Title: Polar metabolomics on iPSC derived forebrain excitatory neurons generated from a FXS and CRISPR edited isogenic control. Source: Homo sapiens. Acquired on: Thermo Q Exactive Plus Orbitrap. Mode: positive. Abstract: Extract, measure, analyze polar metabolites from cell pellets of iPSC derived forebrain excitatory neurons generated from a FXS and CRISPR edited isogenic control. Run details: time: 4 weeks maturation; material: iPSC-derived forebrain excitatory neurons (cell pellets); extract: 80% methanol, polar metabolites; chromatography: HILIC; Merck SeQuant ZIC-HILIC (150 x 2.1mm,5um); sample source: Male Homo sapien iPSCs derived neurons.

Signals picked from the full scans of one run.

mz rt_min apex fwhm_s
175.119 13.22 2.1e7 26
136.062 13.47 6.3e5 9
112.087 13.54 6.7e5 41
113.108 13.63 1.0e6 26
123.055 13.66 6.1e5 10
74.097 13.68 1.3e7 9
139.123 13.68 1.1e6 38
88.076 13.78 3.7e6 22
139.123 13.78 1.3e6 23
113.108 13.78 1.1e6 22
146.980 13.78 8.6e5 106
74.097 13.80 1.5e7 16
144.982 13.80 1.9e6 96
111.092 13.80 8.7e5 259
123.041 13.80 7.1e5 23
123.055 13.83 6.5e5 19
178.123 13.88 8.7e5 83
74.097 13.97 1.4e7 15
113.108 14.07 1.0e6 7
88.076 14.12 3.4e6 16
74.097 14.14 1.1e7 6
114.092 14.29 5.2e5 10
139.123 14.34 1.0e6 25
74.097 14.39 1.2e7 17
88.076 14.39 3.2e6 10
113.108 14.43 9.4e5 22
75.100 14.46 6.0e5 31
72.081 14.48 7.0e5 177
123.055 14.53 6.5e5 36
113.108 14.58 9.5e5 6
139.123 14.58 9.2e5 6
114.092 14.58 4.8e5 15
74.097 14.60 1.3e7 16
72.081 14.70 7.4e5 15
88.076 14.72 3.4e6 9
114.092 14.72 5.2e5 20
74.097 14.77 1.3e7 10
113.108 14.77 1.0e6 12
139.123 14.82 1.0e6 17
123.055 14.85 6.9e5 7
131.118 14.89 4.9e5 12
74.097 14.99 1.4e7 19
113.108 14.99 9.8e5 15
139.123 15.01 9.8e5 15
139.018 15.04 4.9e5 7
123.055 15.11 6.2e5 10
74.097 15.16 1.4e7 20
88.076 15.21 3.2e6 15
123.055 15.21 6.7e5 23
114.092 15.21 5.5e5 15
139.123 15.28 9.8e5 10
114.092 15.30 4.9e5 6
139.123 15.35 9.7e5 6
131.118 15.35 5.1e5 30
114.092 15.40 5.0e5 9
88.076 15.43 3.2e6 9
74.097 15.47 1.4e7 13
88.076 15.47 3.6e6 9
139.123 15.47 1.0e6 12
113.108 15.47 9.7e5 15
114.092 15.57 5.2e5 16
88.076 15.67 3.4e6 19
139.123 15.67 9.4e5 12
123.055 15.67 7.0e5 25
114.092 15.81 5.2e5 6
113.108 15.84 9.5e5 12
74.097 15.86 1.3e7 7
88.076 15.91 3.5e6 13
72.081 15.91 1.1e6 71
114.092 15.96 5.3e5 9
139.123 15.98 9.7e5 9
74.097 16.08 1.2e7 9
88.076 16.13 3.4e6 15
113.108 16.13 9.5e5 17
123.055 16.13 7.2e5 25
114.092 16.18 5.7e5 4
72.081 16.25 1.2e6 9
75.100 16.27 6.5e5 22
114.092 16.30 5.3e5 17
88.076 16.35 3.5e6 10
139.123 16.35 9.8e5 19
72.081 16.42 1.4e6 12
74.097 16.44 1.2e7 7
